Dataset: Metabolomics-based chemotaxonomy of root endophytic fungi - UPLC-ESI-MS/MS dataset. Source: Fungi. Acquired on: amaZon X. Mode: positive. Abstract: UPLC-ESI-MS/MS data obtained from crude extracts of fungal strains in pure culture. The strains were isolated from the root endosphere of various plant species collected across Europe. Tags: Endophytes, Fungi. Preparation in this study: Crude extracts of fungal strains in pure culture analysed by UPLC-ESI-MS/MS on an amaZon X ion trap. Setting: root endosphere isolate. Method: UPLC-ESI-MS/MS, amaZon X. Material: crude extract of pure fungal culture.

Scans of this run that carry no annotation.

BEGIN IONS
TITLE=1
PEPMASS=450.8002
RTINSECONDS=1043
134.073 519
190.143 610
191.113 256
235.044 411
239.098 999
322.181 984
326.135 306
337.161 564
365.114 467
378.227 462
380.274 327
394.296 345
399.332 620
401.374 241
409.477 242
431.286 271
433.379 393
435.249 234
END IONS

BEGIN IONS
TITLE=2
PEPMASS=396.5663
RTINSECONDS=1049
130.146 901
134.062 263
135.080 165
197.098 197
269.143 162
282.251 188
311.150 566
312.053 172
312.243 161
324.224 201
325.177 258
337.147 186
340.341 999
341.273 440
349.235 162
375.851 228
377.165 291
378.198 308
END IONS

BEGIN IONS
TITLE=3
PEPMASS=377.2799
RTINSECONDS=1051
157.071 84
159.046 105
183.081 151
185.027 83
195.079 108
197.103 132
209.062 84
213.111 104
249.179 81
251.113 474
253.170 165
265.109 107
269.206 92
283.167 130
293.172 999
294.164 223
297.263 161
307.248 252
END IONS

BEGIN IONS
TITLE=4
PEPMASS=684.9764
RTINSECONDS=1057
268.926 63
284.952 58
342.961 21
354.999 249
356.023 73
357.054 35
358.938 57
359.854 37
360.905 24
361.162 34
375.133 30
393.382 27
428.179 25
429.010 999
429.997 336
430.980 188
END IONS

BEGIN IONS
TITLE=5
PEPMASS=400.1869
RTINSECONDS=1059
115.026 63
121.094 56
147.086 999
148.049 93
149.095 38
162.083 54
164.062 118
252.178 46
269.803 45
296.179 46
300.171 128
310.124 47
341.206 48
342.084 35
356.198 75
383.152 80
398.070 113
398.288 189
END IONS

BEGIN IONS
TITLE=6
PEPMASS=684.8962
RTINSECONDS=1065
268.878 59
270.894 23
284.924 26
324.972 43
342.955 22
355.038 239
356.020 91
358.949 52
359.902 58
361.097 28
363.061 29
374.796 52
393.665 28
428.997 999
430.003 366
430.988 162
640.324 32
666.521 21
END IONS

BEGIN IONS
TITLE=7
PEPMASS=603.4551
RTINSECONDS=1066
206.116 165
247.209 483
263.141 181
265.260 999
339.264 411
419.070 177
527.362 307
529.341 302
543.238 319
546.381 234
551.458 200
557.931 191
559.254 309
565.248 242
573.429 205
583.341 186
585.092 182
585.883 344
END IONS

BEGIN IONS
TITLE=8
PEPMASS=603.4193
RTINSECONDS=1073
247.168 240
265.260 999
319.264 281
339.214 285
341.251 173
509.412 310
527.424 371
529.381 269
545.470 659
557.217 240
561.753 156
582.885 255
584.334 233
586.524 335
587.149 169
593.175 439
594.645 219
601.575 222
END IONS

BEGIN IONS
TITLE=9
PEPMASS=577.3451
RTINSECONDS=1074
195.180 140
245.060 111
247.191 151
265.269 304
291.230 123
313.284 167
314.234 114
336.186 121
503.310 114
517.227 110
556.736 173
558.108 110
558.363 182
558.964 235
559.440 160
560.387 999
572.585 120
575.338 439
END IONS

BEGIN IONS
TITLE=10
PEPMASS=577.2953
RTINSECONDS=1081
241.146 281
245.167 570
247.274 351
265.229 625
313.167 525
319.197 366
385.430 269
465.272 284
474.808 209
476.147 211
481.366 367
535.202 314
541.480 239
557.418 450
559.400 229
560.402 999
560.517 356
575.301 721
END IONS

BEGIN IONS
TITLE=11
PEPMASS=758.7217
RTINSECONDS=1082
501.430 245
578.339 325
600.484 223
601.400 279
664.236 797
665.251 382
666.413 227
710.265 622
716.158 254
716.374 464
717.380 438
737.511 221
737.927 313
738.353 906
738.589 316
739.444 999
740.398 457
755.574 362
END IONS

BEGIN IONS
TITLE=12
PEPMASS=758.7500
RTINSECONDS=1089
477.357 214
502.184 160
560.402 159
664.411 265
665.374 559
696.546 173
710.359 224
711.189 181
711.600 175
712.079 231
716.358 258
716.592 185
738.407 999
738.675 267
739.530 656
740.473 337
741.572 257
744.456 320
END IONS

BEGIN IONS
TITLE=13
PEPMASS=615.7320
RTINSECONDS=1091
302.098 129
316.210 128
337.235 145
364.103 126
385.280 144
455.336 122
461.232 176
505.403 120
523.421 184
524.619 127
528.097 132
531.277 238
541.303 156
572.303 131
597.389 999
598.281 383
598.584 209
599.512 237
END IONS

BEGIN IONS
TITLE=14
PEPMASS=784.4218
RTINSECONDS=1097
502.234 611
522.335 505
527.187 396
601.397 380
621.148 366
660.491 522
674.428 359
686.468 358
721.449 384
746.402 384
760.100 439
763.889 500
764.333 999
764.959 544
765.329 389
766.396 678
775.180 536
775.868 436
END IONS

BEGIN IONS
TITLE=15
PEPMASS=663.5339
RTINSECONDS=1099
336.175 88
337.199 89
449.170 75
495.240 267
496.280 251
549.236 208
550.156 86
551.254 913
551.897 59
552.232 310
552.544 56
553.297 116
564.701 66
565.394 112
569.928 61
607.264 999
608.167 209
628.128 60
END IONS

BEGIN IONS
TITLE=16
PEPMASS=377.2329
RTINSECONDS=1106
157.072 427
159.090 315
171.136 512
197.120 307
223.095 135
249.102 492
250.103 232
251.109 999
252.150 176
253.096 287
269.022 376
278.907 492
293.211 279
297.169 111
307.235 144
320.786 239
357.200 206
361.273 203
END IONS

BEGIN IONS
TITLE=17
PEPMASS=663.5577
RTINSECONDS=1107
336.065 119
449.244 53
495.213 317
496.214 180
497.198 52
546.835 37
549.218 147
551.218 649
552.276 287
553.255 52
563.600 37
565.168 40
592.054 37
607.289 999
608.281 223
644.832 45
645.109 41
647.357 179
END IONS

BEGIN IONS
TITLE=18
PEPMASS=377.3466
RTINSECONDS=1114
157.078 280
159.069 299
171.075 278
195.064 130
197.149 263
249.131 97
250.157 101
251.123 999
252.030 179
252.202 113
253.168 159
256.947 104
268.811 130
269.003 131
278.916 312
283.158 110
293.182 109
320.824 269
END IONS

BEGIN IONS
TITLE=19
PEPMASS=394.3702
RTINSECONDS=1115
134.150 322
214.131 180
227.188 175
251.101 775
253.147 217
267.094 539
268.169 694
269.142 835
270.088 206
293.188 205
309.060 167
311.195 530
348.983 233
354.832 179
372.221 173
375.259 355
376.241 999
377.230 817
END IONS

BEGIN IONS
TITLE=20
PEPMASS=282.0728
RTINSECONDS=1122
123.129 58
128.099 74
135.139 199
137.159 83
149.183 64
153.041 148
154.034 73
177.115 76
180.029 999
180.967 97
182.142 66
247.213 782
249.061 61
252.034 66
260.928 76
263.085 94
265.145 318
265.307 104
END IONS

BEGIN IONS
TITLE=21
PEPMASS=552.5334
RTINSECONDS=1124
359.814 189
361.834 999
453.179 608
454.216 182
455.240 356
474.340 134
490.394 138
491.563 143
492.193 219
493.041 165
493.344 190
493.770 147
494.913 172
495.912 168
497.127 163
523.277 210
523.916 190
530.232 146
END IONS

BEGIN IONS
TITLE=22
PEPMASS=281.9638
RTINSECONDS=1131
109.062 82
111.078 67
114.030 83
123.108 71
135.097 179
137.054 114
148.087 70
151.138 127
153.052 160
163.151 133
180.023 999
182.050 210
191.121 116
247.220 834
263.079 206
263.330 64
264.097 76
265.185 677
END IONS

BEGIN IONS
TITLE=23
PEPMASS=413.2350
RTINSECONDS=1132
171.022 201
188.974 164
284.193 161
291.053 146
301.129 999
308.023 493
310.024 146
311.742 156
336.052 149
351.778 191
366.170 149
377.354 236
385.131 154
385.832 152
386.805 153
393.207 270
394.401 205
397.077 154
END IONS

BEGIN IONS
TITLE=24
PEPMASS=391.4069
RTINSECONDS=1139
113.017 57
149.001 999
150.005 49
166.997 242
182.023 82
182.202 50
260.853 62
267.142 89
268.136 259
278.771 85
279.120 179
280.000 80
320.189 53
387.889 50
388.246 67
388.806 68
389.335 63
389.774 91
END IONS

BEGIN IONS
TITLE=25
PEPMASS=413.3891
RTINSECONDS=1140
170.948 445
188.935 347
222.022 258
272.130 273
285.110 286
301.110 999
301.934 377
308.106 750
310.095 227
337.171 479
338.047 240
351.852 473
385.153 229
386.013 219
388.273 353
390.274 391
396.343 440
397.026 326
END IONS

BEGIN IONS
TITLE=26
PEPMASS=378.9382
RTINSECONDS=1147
143.141 355
157.081 304
159.071 999
169.009 255
171.068 788
183.054 221
197.035 246
199.099 532
211.134 269
215.163 301
225.169 222
251.139 362
253.147 848
254.102 245
267.261 313
293.207 357
295.158 442
309.140 536
END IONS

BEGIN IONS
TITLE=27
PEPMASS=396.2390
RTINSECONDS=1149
157.151 205
197.063 345
251.135 565
253.150 324
256.161 222
269.224 549
271.126 700
311.203 320
325.221 227
337.244 343
350.029 243
363.197 999
363.325 287
364.273 401
376.232 421
377.229 736
378.305 509
379.288 604
END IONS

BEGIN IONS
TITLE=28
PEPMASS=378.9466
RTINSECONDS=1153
131.121 248
142.044 308
144.151 299
157.065 523
159.034 999
171.085 724
197.052 272
201.172 291
213.097 364
229.145 326
239.080 318
251.175 446
252.130 310
253.149 582
269.202 295
295.260 459
309.232 907
334.090 244
END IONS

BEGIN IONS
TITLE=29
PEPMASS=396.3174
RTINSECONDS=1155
179.053 439
251.134 427
253.137 939
255.139 357
269.229 999
270.031 360
271.081 621
272.135 354
297.055 509
311.179 756
313.296 497
325.092 354
337.262 378
350.010 572
363.385 666
377.224 557
378.345 482
379.354 723
END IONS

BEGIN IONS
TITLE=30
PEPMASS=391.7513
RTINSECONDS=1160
113.091 58
121.062 82
149.010 999
149.964 114
167.014 147
182.095 213
247.003 49
249.116 54
260.839 47
268.120 490
279.038 429
291.115 57
370.810 69
373.354 56
374.187 103
374.321 57
375.185 168
388.157 63
END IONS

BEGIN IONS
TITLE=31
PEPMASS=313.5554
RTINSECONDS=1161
109.085 999
110.052 178
123.057 501
135.110 246
187.146 226
237.959 339
255.053 239
256.022 341
257.155 922
258.216 198
266.115 735
287.024 233
287.834 395
288.866 217
292.708 172
293.928 194
309.677 202
310.772 225
END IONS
